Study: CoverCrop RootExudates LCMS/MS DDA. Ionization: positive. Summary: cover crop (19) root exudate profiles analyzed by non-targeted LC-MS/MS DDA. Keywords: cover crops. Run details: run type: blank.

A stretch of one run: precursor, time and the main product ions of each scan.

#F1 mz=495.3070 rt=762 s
82.0729(3.3), 89.0614(6.5), 133.0872(8.2), 139.1129(4.4),
179.0620(3.3), 271.0796(3.3), 283.1837(3.3), 295.0343(4.4),
295.1796(3.3), 327.1448(3.6), 355.2666(5.1), 383.2034(46.5),
383.2145(17.3), 384.2116(25.6), 437.2529(3.6), 454.3376(4.0),
455.3492(100.0), 460.3493(4.0)

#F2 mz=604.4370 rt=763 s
150.0666(42.5), 165.0838(42.5), 245.1186(38.3), 261.0635(42.5),
302.1000(38.3), 302.1353(53.2), 305.1707(48.9), 318.2097(42.5),
345.1669(48.9), 345.2329(38.3), 348.2164(100.0), 363.2774(59.6),
371.1787(42.5), 371.9880(40.4), 421.0515(70.2), 429.2946(59.6),
437.2178(40.4), 437.2395(80.8), 438.2438(44.7), 488.4191(46.8),
506.4047(44.7), 517.3909(40.4), 519.2642(57.5), 537.9433(46.8),
542.1167(38.3), 545.4022(38.3), 566.3771(40.4), 588.3729(38.3)

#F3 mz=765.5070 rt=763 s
59.0598(4.0), 133.0840(3.6), 154.1480(3.0), 211.1080(6.1),
211.1312(4.1), 247.1927(3.3), 269.1606(4.5), 345.9641(4.3),
397.0924(3.3), 403.3095(3.2), 452.2830(3.0), 500.1450(6.5),
550.7020(3.3), 583.0109(4.1), 587.3774(3.0), 591.3741(3.0),
597.3237(6.3), 598.3630(11.3), 630.7563(3.2), 654.4122(3.5),
682.9298(3.3), 702.5551(3.0), 708.4824(13.9), 709.5501(3.2),
724.4797(3.6), 747.4689(4.5), 754.2496(3.3), 765.5139(100.0)

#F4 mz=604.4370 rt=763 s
137.0424(34.5), 207.1712(37.9), 243.1344(32.8), 249.1378(37.9),
250.1761(65.5), 291.1929(31.0), 292.1980(39.6), 319.1661(51.7),
324.1565(48.3), 334.9475(44.8), 378.2927(36.2), 411.2323(48.3),
418.2523(31.0), 428.2291(100.0), 430.0473(31.0), 437.2114(34.5),
464.1987(31.0), 475.2813(74.1), 491.0415(34.5), 510.3592(41.4),
520.2631(31.0), 533.3629(32.8), 549.0300(31.0), 565.3867(41.4),
569.4421(44.8)

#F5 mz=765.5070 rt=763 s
97.0632(5.7), 303.1019(4.2), 326.8259(3.3), 336.6911(3.6),
376.0032(3.5), 392.0569(3.3), 408.4328(3.6), 455.6594(3.5),
467.2570(3.5), 478.3312(4.7), 507.4651(4.8), 550.3796(3.1),
585.8640(4.5), 612.8907(3.5), 624.4705(3.1), 635.3637(4.8),
680.3856(6.6), 684.9774(5.5), 693.3699(5.5), 723.4963(3.5),
765.5134(100.0)

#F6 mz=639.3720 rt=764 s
108.0822(32.4), 185.0792(15.1), 186.1199(18.7), 217.0756(25.9),
220.0797(15.8), 225.0067(16.5), 252.1967(18.0), 271.1475(14.4),
330.2154(18.0), 337.0590(21.6), 395.3595(21.6), 398.8972(18.0),
430.5158(15.1), 443.3431(38.1), 448.2925(14.4), 453.2885(18.7),
455.3597(21.6), 472.2628(15.8), 512.3205(14.4), 519.3384(58.1),
519.3528(18.0), 535.3805(59.7), 535.4064(25.2), 536.3740(31.6),
579.3730(100.0), 580.3883(50.7), 621.3976(34.5), 635.3416(17.3)

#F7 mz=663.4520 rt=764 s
231.1534(5.3), 254.8900(5.0), 304.2672(5.3), 342.0873(5.3),
352.2016(5.0), 395.3614(5.3), 451.3214(7.8), 460.1711(7.6),
491.9510(5.9), 492.2838(5.3), 493.3845(5.0), 494.5000(5.9),
503.3098(7.8), 523.4813(7.8), 552.3205(7.8), 582.9633(12.0),
619.3903(5.3), 623.2746(5.0), 628.5927(5.6), 638.1221(7.6),
657.8901(5.6), 663.4615(100.0)

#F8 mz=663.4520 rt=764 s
124.1292(78.8), 232.1258(54.5), 236.1750(54.5), 275.1311(75.7),
381.1756(87.8), 410.3551(81.8), 476.3564(72.7), 559.4050(87.8),
582.9790(100.0), 600.5813(54.5), 602.7006(63.6), 606.4216(63.6),
606.5670(84.8), 608.3950(66.7), 617.3862(66.7), 623.4244(57.6),
627.3589(57.6), 645.4537(60.6), 647.4089(54.5)

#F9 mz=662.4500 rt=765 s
89.0559(10.9), 174.1076(10.4), 275.2071(9.9), 289.2154(12.4),
391.3374(8.9), 409.0259(10.4), 409.3376(8.9), 413.7438(11.4),
418.1531(10.4), 437.3506(9.9), 438.3518(15.9), 451.3583(9.9),
520.9713(9.4), 525.4188(10.9), 558.3787(9.9), 607.9252(10.9),
618.2926(8.9), 662.4598(100.0)

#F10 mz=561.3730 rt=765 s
141.0895(10.1), 148.9591(8.4), 191.0622(10.5), 195.9611(7.6),
304.2225(10.1), 333.1926(9.7), 333.2037(13.1), 363.1923(25.7),
439.7963(8.4), 444.3398(8.0), 478.9554(8.4), 480.9889(10.5),
503.1610(8.4), 515.2724(10.1), 520.2739(8.8), 521.3422(38.4),
525.1810(7.6), 561.3796(100.0)

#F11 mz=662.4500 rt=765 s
133.0895(9.3), 189.1086(8.8), 210.0858(10.6), 245.1169(11.9),
252.1979(8.4), 275.0582(20.3), 360.3139(8.4), 369.1072(27.8),
408.9458(9.7), 409.3589(11.5), 437.3419(11.9), 437.3556(12.4),
451.3687(11.2), 452.3652(26.9), 511.3761(8.8), 512.4010(19.4),
544.0582(8.8), 551.3218(19.0), 560.3771(20.3), 575.4136(10.6),
581.8114(8.8), 602.5402(9.3), 616.4910(11.0), 622.3640(14.6),
626.9006(10.6), 629.7134(10.2), 634.4175(8.8), 662.4588(100.0)

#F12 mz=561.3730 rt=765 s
73.0671(41.7), 210.0151(37.5), 233.0247(52.1), 241.1224(47.9),
270.2263(62.5), 273.1404(45.8), 281.1389(43.8), 295.1632(37.5),
300.1917(68.8), 307.0464(60.4), 332.1251(100.0), 338.1924(68.8),
363.1753(37.5), 416.2754(43.8), 477.0673(37.5), 520.2583(43.8),
521.2336(41.7)

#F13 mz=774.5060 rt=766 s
185.0852(5.9), 191.1282(7.0), 194.1269(8.4), 519.6985(7.3),
525.6371(5.9), 586.4632(8.9), 632.9418(5.4), 707.1143(5.7),
716.4299(8.4), 737.4819(20.2), 752.1429(6.5), 756.2092(5.1),
762.1567(5.7), 774.5015(100.0)

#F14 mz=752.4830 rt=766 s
231.0714(2.8), 262.1887(2.9), 321.1649(3.9), 422.9994(3.2),
423.2178(5.4), 568.7704(4.2), 576.9790(3.4), 590.6037(6.6),
609.9940(2.8), 610.4019(2.8), 611.0557(6.5), 694.5089(2.8),
703.4195(2.8), 735.4492(4.5), 752.4873(100.0)

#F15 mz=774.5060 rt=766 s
73.0284(3.9), 151.0950(16.2), 237.1738(4.5), 262.1878(6.5),
308.1685(3.9), 329.1406(7.4), 344.9338(3.9), 396.2983(8.0),
398.2722(4.3), 404.7863(7.6), 415.2892(6.3), 458.8497(5.4),
478.0241(3.9), 509.2414(4.1), 605.3660(7.6), 621.3574(4.5),
646.3924(3.9), 655.3599(3.9), 728.2577(6.3), 733.3173(4.1),
734.3018(3.9), 735.0170(8.2), 752.1522(4.5), 756.4211(3.9),
774.5027(100.0)

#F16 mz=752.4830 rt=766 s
146.9768(4.0), 167.9705(1.9), 200.2016(1.9), 207.1436(2.6),
256.1251(2.0), 327.9358(3.2), 398.3577(2.9), 467.0071(2.1),
519.2728(2.4), 531.1640(8.4), 587.1642(3.1), 602.3486(2.3),
606.7125(7.4), 621.9852(3.8), 626.9406(3.8), 633.2261(3.0),
652.3894(3.1), 661.5122(2.1), 669.2901(2.0), 752.4894(100.0)

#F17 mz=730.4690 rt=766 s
133.0904(71.7), 205.0431(52.2), 305.2173(58.7), 309.1673(47.8),
327.1682(52.2), 359.1892(52.2), 383.2445(39.1), 417.2884(60.9),
453.7898(39.1), 459.3325(52.2), 485.1930(39.1), 522.3246(39.1),
564.4324(50.0), 589.5148(39.1), 590.5254(39.1), 595.2996(50.0),
599.1688(43.5), 605.9096(50.0), 611.3282(47.8), 647.9390(43.5),
651.4640(86.9), 663.5546(41.3), 684.0529(100.0), 685.4739(52.2),
723.0356(67.4)

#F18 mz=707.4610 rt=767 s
161.1002(7.6), 281.1491(7.6), 292.7358(7.6), 379.2443(9.3),
403.2615(7.6), 442.3130(17.4), 463.0687(19.1), 520.3704(8.9),
566.4785(11.4), 573.6358(8.9), 585.3381(8.1), 585.4254(7.6),
636.3541(12.7), 658.3748(12.3), 662.4280(14.8), 663.4718(7.6),
689.4533(8.1), 699.4777(8.5), 707.4517(100.0)

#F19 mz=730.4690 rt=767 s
117.0991(1.9), 221.1369(1.3), 228.9156(2.5), 242.9718(1.6),
256.8238(1.7), 273.1057(1.6), 289.1408(1.6), 308.2219(3.3),
347.1840(2.0), 386.9953(1.4), 413.2590(2.9), 452.2295(1.5),
480.1008(1.8), 557.0157(1.8), 576.4027(1.3), 594.2461(1.8),
632.5851(1.3), 663.5580(1.5), 685.5610(2.5), 687.9602(1.3),
730.4748(100.0)

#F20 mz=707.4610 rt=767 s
112.1152(60.9), 225.0833(43.9), 238.1768(56.1), 268.9816(43.9),
288.9954(68.3), 352.1556(43.9), 385.3815(80.5), 423.2000(92.7),
429.2380(53.7), 495.0367(60.9), 533.3734(60.9), 550.4484(51.2),
639.3602(58.5), 641.4373(100.0), 661.4076(43.9), 663.4472(43.9),
686.5436(60.9), 688.4703(51.2)

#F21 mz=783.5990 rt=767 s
179.1299(4.9), 184.0746(6.0), 273.1392(4.6), 315.1708(3.2),
370.3647(4.4), 393.2982(100.0), 393.3278(6.3), 394.3007(27.1),
413.2687(33.9), 437.3440(3.5), 439.1344(3.5), 457.0121(3.2),
498.1814(3.7), 504.7163(3.2), 507.0801(3.7), 581.3659(3.5),
601.5084(3.5), 601.5250(3.9), 622.8840(4.2), 672.3217(5.4),
675.3754(4.7), 781.3591(4.2)

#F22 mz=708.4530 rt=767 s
106.0729(39.6), 175.1309(37.7), 213.1116(37.7), 233.1746(47.1),
389.2372(100.0), 484.2969(37.7), 523.3860(67.9), 533.3586(37.7),
577.6036(34.0), 624.4058(37.7), 644.3557(37.7), 661.2474(64.1),
673.4218(39.6), 695.0059(37.7)

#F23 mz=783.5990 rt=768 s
158.9836(10.2), 184.0689(12.2), 184.0799(21.4), 207.1027(9.7),
223.0650(10.7), 231.0607(14.3), 393.2921(55.5), 393.3083(100.0),
394.3029(9.2), 413.2624(41.3), 413.2754(54.3), 414.2741(10.7),
430.1210(9.2), 431.1245(10.7), 439.3113(12.2), 513.9860(12.8),
514.1904(11.2), 599.5015(10.2), 630.7238(17.3), 701.8970(11.2),
722.9471(9.2), 728.5599(12.8), 765.4699(18.9), 771.4811(12.8)

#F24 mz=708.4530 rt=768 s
203.9467(1.0), 264.1725(1.2), 412.6843(1.0), 415.8840(1.5),
438.3123(0.9), 471.3030(1.3), 471.8102(1.1), 502.1494(1.3),
537.0503(0.9), 540.4753(1.0), 576.2809(1.5), 606.3380(1.2),
611.4918(1.3), 645.2662(1.2), 650.1364(1.0), 662.4393(0.9),
663.3284(2.3), 668.4825(1.1), 691.4399(2.1), 705.9743(1.0),
708.4626(100.0)

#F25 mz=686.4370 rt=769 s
89.0601(27.3), 133.0777(23.4), 133.0864(27.3), 173.1523(23.4),
177.1171(29.9), 247.1934(24.7), 289.8863(23.4), 293.2125(26.0),
298.2150(23.4), 339.0882(29.9), 431.0721(23.4), 447.2629(27.3),
467.0117(26.0), 477.2470(28.6), 487.3904(27.3), 583.9274(100.0),
593.5057(23.4), 601.4056(29.9), 614.0499(24.7), 638.7237(23.4),
667.0259(83.1)

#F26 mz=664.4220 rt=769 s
125.1281(1.0), 250.1053(1.1), 253.0890(1.1), 273.1399(1.5),
319.1576(1.6), 321.0036(1.5), 339.0789(1.1), 339.3582(1.0),
343.9082(1.4), 361.8897(1.0), 461.9532(1.0), 465.3717(2.7),
495.0318(1.8), 514.1799(1.3), 565.3386(1.1), 583.0273(2.3),
595.1883(1.0), 636.3886(1.0), 651.8450(1.0), 664.4318(100.0)

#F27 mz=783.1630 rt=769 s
142.1594(4.6), 146.9801(3.2), 195.1237(3.3), 212.2405(5.4),
219.0792(4.4), 227.0542(3.2), 281.2476(3.5), 347.1960(3.7),
365.1978(3.2), 401.1731(3.7), 540.4773(3.5), 556.3911(3.3),
586.0251(5.8), 612.3985(3.3), 637.9379(3.2), 639.1726(4.2),
716.5132(6.1), 723.5229(4.7), 738.3756(4.4), 738.4547(3.2),
769.3839(3.5), 783.1647(100.0)

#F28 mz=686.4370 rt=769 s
227.1827(20.2), 251.1302(19.1), 266.2416(22.3), 267.0568(19.1),
271.9779(26.6), 332.2124(19.1), 355.0682(22.3), 357.0667(20.2),
375.3730(37.2), 414.6705(21.3), 449.4216(21.3), 492.1310(19.1),
503.2986(23.4), 537.8861(25.5), 545.5831(21.3), 568.3629(29.8),
604.9413(19.1), 607.8822(22.3), 614.5549(25.5), 615.2590(29.8),
618.6460(100.0), 639.7044(43.6), 641.3392(20.2), 660.3907(19.1),
678.2630(21.3)

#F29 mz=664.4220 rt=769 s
117.1021(76.5), 139.9123(58.9), 145.0687(70.6), 198.1064(61.8),
235.1098(70.6), 243.1180(100.0), 251.1593(55.9), 254.9817(73.6),
281.1707(58.9), 293.8616(55.9), 381.1631(55.9), 446.1726(82.4),
473.3756(61.8), 523.4583(55.9), 537.0422(64.7), 543.5038(55.9),
549.4824(61.8), 550.4965(76.5), 562.8501(58.9), 565.5588(64.7),
572.2866(58.9), 611.0310(70.6), 633.2293(73.6)

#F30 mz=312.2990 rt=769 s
57.0719(44.9), 95.0893(25.6), 116.1054(48.7), 119.0876(23.1),
130.1220(28.2), 137.0557(26.9), 147.1181(41.0), 149.0153(42.3),
149.0958(25.6), 157.1114(29.5), 174.9662(23.1), 177.1380(23.1),
178.9794(28.2), 199.1512(34.6), 223.1352(100.0), 230.1357(25.6),
231.1042(25.6), 237.1159(33.3), 249.1359(44.9), 310.3046(32.1)

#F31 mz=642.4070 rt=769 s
89.0550(34.6), 124.1239(40.4), 133.9891(38.4), 172.9854(46.1),
177.1062(36.5), 191.0127(100.0), 224.1305(78.8), 327.3014(38.4),
365.1886(59.6), 403.3410(34.6), 416.2634(38.4), 443.3325(34.6),
453.7303(36.5), 471.2912(80.7), 472.8523(65.4), 500.1227(40.4),
601.3529(46.1), 601.4077(42.3), 606.4050(34.6), 624.4293(48.1),
628.1507(42.3)

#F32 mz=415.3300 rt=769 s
81.0714(35.1), 93.0710(36.0), 95.0838(45.3), 135.0768(43.0),
135.1204(41.9), 137.0629(27.9), 159.1163(29.1), 161.0973(27.9),
176.1172(30.2), 189.1686(33.7), 190.1723(30.2), 192.1458(29.1),
203.1420(27.9), 207.2073(27.9), 215.1838(27.9), 241.0709(27.9),
257.1815(33.7), 259.2507(34.9), 265.0107(41.9), 265.0631(43.0),
271.1555(32.6), 271.1994(30.2), 313.2888(38.4), 355.2999(32.6),
380.3500(65.1), 397.3430(100.0), 398.3601(62.8), 399.2016(38.4)

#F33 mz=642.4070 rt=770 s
102.0664(32.2), 133.0824(30.5), 157.1212(40.7), 203.0961(33.9),
221.1406(40.7), 235.0716(30.5), 243.2113(100.0), 259.0048(32.2),
319.2372(44.1), 348.1059(33.9), 389.1956(37.3), 393.2736(44.1),
415.2422(30.5), 416.2498(33.9), 474.1930(54.2), 491.2198(40.7),
517.2883(32.2), 519.3834(86.4), 551.4069(64.4), 558.1297(45.7),
563.3874(42.4), 602.3604(33.9), 615.2641(30.5), 616.2906(33.9),
624.2693(30.5), 633.8044(33.9), 635.4184(30.5)

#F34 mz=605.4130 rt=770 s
155.0481(48.3), 163.0694(31.0), 230.9798(34.5), 256.2091(31.0),
262.0904(46.6), 293.0170(32.8), 438.2544(88.0), 447.3033(32.8),
483.9130(81.0), 487.5763(41.4), 489.3519(63.8), 527.3589(31.0),
535.3402(46.6), 545.4103(100.0), 555.1843(34.5), 594.7690(31.0)

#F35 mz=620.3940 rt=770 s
134.1080(65.6), 264.1691(56.2), 293.0168(100.0), 313.2771(62.5),
369.2346(59.4), 378.6602(56.2), 417.1513(75.0), 452.1944(68.7),
452.2664(62.5), 460.7266(78.1), 497.8010(59.4), 561.3811(56.2),
589.3212(65.6)

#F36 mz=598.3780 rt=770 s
174.0245(29.6), 175.0908(29.6), 223.1807(29.6), 226.1391(29.6),
335.9120(25.9), 364.1517(100.0), 372.0020(34.6), 403.0803(24.7),
404.6913(23.5), 408.8223(33.3), 516.8542(25.9), 580.4869(25.9),
588.3887(29.6)

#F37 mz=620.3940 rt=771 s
89.0614(29.0), 146.0973(35.5), 247.1661(35.5), 249.1080(100.0),
257.0833(29.0), 260.9292(29.0), 323.1001(32.3), 377.3194(35.5),
438.2423(33.9), 482.8697(62.9), 512.8586(33.9), 541.2015(83.9),
566.2966(45.2), 568.4018(40.3), 578.5088(29.0), 603.2064(33.9),
612.3251(38.7), 617.6379(40.3)

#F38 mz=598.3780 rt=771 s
159.0905(29.2), 171.0596(29.2), 177.1117(32.0), 191.0814(100.0),
222.1910(25.0), 273.0301(33.3), 311.2988(33.3), 333.0322(26.4),
371.2476(40.3), 401.3471(27.8), 473.3323(27.8), 478.3396(41.7),
510.2443(26.4), 520.2794(27.8), 531.3945(33.3), 538.1033(26.4),
538.3619(34.7), 540.8013(32.0), 557.2672(55.6), 557.4438(26.4)

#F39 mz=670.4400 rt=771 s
133.0951(100.0), 254.8331(80.0), 341.0589(64.5), 344.2701(88.9),
355.0688(44.5), 374.9919(51.1), 381.6954(53.3), 385.2452(55.6),
390.3005(42.2), 411.0324(46.7), 431.3211(42.2), 460.0288(51.1),
534.1251(53.3), 538.3441(46.7), 628.1914(95.6), 640.4079(60.0),
653.3623(46.7)

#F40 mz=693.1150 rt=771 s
134.0788(8.8), 293.2939(9.8), 406.1991(10.2), 466.1566(10.2),
471.3236(31.2), 478.1791(8.8), 526.3928(9.3), 552.4936(9.3),
552.5081(11.2), 562.2602(9.8), 575.4664(10.7), 576.3718(10.2),
619.4314(58.7), 620.4167(9.8), 623.3021(10.7), 636.4297(8.8),
645.6854(25.4), 674.4375(31.7), 676.4766(10.2), 681.0701(9.8),
693.1174(100.0)

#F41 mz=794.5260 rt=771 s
146.9887(100.0), 250.2128(26.3), 309.1640(21.0), 325.1624(19.0),
413.1396(24.2), 461.0564(27.4), 522.4081(25.3), 523.9034(20.0),
615.9444(25.3), 664.4485(26.3), 664.9364(42.1), 670.4448(22.1),
720.4683(28.4), 721.3524(26.3), 726.9638(29.5), 766.4591(19.0),
794.5195(71.4)

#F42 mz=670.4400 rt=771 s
189.0998(100.0), 208.1436(77.1), 283.8358(41.0), 317.1387(36.1),
355.0628(34.4), 397.0733(34.4), 432.2599(85.2), 463.2984(31.1),
483.3651(29.5), 521.4214(41.0), 604.4056(67.2), 606.8458(32.8),
611.4127(81.9), 611.8527(41.0), 628.5615(39.3), 629.4031(45.9),
642.9092(32.8), 659.2713(31.1)

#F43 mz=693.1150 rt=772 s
233.0772(20.7), 509.0952(21.5), 551.5200(21.5), 552.5312(20.7),
567.6422(14.9), 573.4594(15.7), 629.4234(24.8), 642.4199(33.1),
693.1248(100.0)

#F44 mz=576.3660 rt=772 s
127.1143(67.2), 196.1283(34.4), 245.1282(65.6), 256.8434(41.0),
260.0868(60.6), 261.0997(65.6), 279.2068(50.8), 303.8485(34.4),
321.1353(39.3), 335.2911(100.0), 357.2662(32.8), 441.7229(29.5),
443.9846(29.5), 453.9588(41.0), 470.2300(75.4), 475.3342(32.8),
475.7917(31.1), 493.1921(34.4), 499.2012(32.8), 508.1445(32.8),
530.4219(34.4), 532.3918(77.0), 540.0410(83.6), 540.4171(55.7),
549.3561(29.5)

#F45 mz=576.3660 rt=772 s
116.9946(76.7), 157.1036(24.7), 197.1123(31.5), 198.1237(28.8),
249.0755(26.0), 252.1833(32.9), 262.0915(24.7), 315.0551(27.4),
451.0382(28.8), 512.2430(100.0), 513.0688(35.6), 516.3860(26.0)

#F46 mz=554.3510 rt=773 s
120.0974(36.0), 133.0840(46.0), 177.1062(38.0), 221.1431(36.0),
223.0932(44.0), 226.1611(36.0), 262.0131(38.0), 277.1894(38.0),
280.2601(58.0), 327.2041(100.0), 369.3062(90.0), 380.2914(50.0),
410.3043(40.0), 437.8385(54.0), 472.9598(56.0), 486.3490(42.0),
497.3005(36.0)

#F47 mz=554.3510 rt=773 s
89.0579(100.0), 205.0405(53.7), 301.1348(46.3), 339.8092(46.3),
343.1288(46.3), 386.0438(46.3), 388.2350(63.4), 427.9456(58.5),
439.2086(65.9), 451.1724(48.8), 453.3503(61.0), 512.3552(65.9),
527.0715(48.8)

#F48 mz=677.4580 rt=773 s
117.0952(5.3), 147.0816(10.6), 259.9100(4.8), 280.2590(5.6),
315.1128(4.8), 366.0641(7.4), 396.0112(4.8), 460.0964(4.8),
475.1464(8.2), 475.2170(17.0), 480.0683(5.8), 501.3683(5.0),
578.3344(8.2), 611.7395(9.0), 677.4548(100.0)

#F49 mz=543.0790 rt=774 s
81.0677(45.0), 87.0444(55.0), 133.0879(52.5), 145.1002(47.5),
181.9538(45.0), 237.1510(82.5), 243.1292(52.5), 267.1694(67.5),
289.1486(77.5), 332.1431(100.0), 338.7122(95.0), 341.7961(52.5),
356.1375(50.0), 381.2839(50.0), 418.0893(57.5), 436.2281(50.0),
457.3008(52.5), 458.3369(45.0), 486.1859(60.0), 496.3412(47.5),
504.3823(50.0), 508.3786(72.5), 510.3413(72.5), 526.3834(47.5),
532.7870(47.5)

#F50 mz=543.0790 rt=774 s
133.0840(55.6), 181.0901(86.1), 188.0957(58.3), 240.8715(52.8),
259.1003(52.8), 260.1763(69.4), 293.0605(61.1), 298.1774(50.0),
314.0048(80.6), 319.1823(61.1), 341.1977(100.0), 359.2768(97.2),
387.0536(61.1), 387.1931(50.0), 407.2072(50.0), 438.2931(75.0),
481.3490(50.0), 483.2542(50.0), 487.4814(55.6), 496.3320(52.8),
515.2811(55.6)

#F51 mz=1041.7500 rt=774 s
591.2175(11.1), 770.8914(7.4), 841.2427(8.4), 905.7939(5.6),
926.5423(6.5), 960.9330(6.2), 1034.0448(5.9), 1041.7487(100.0)
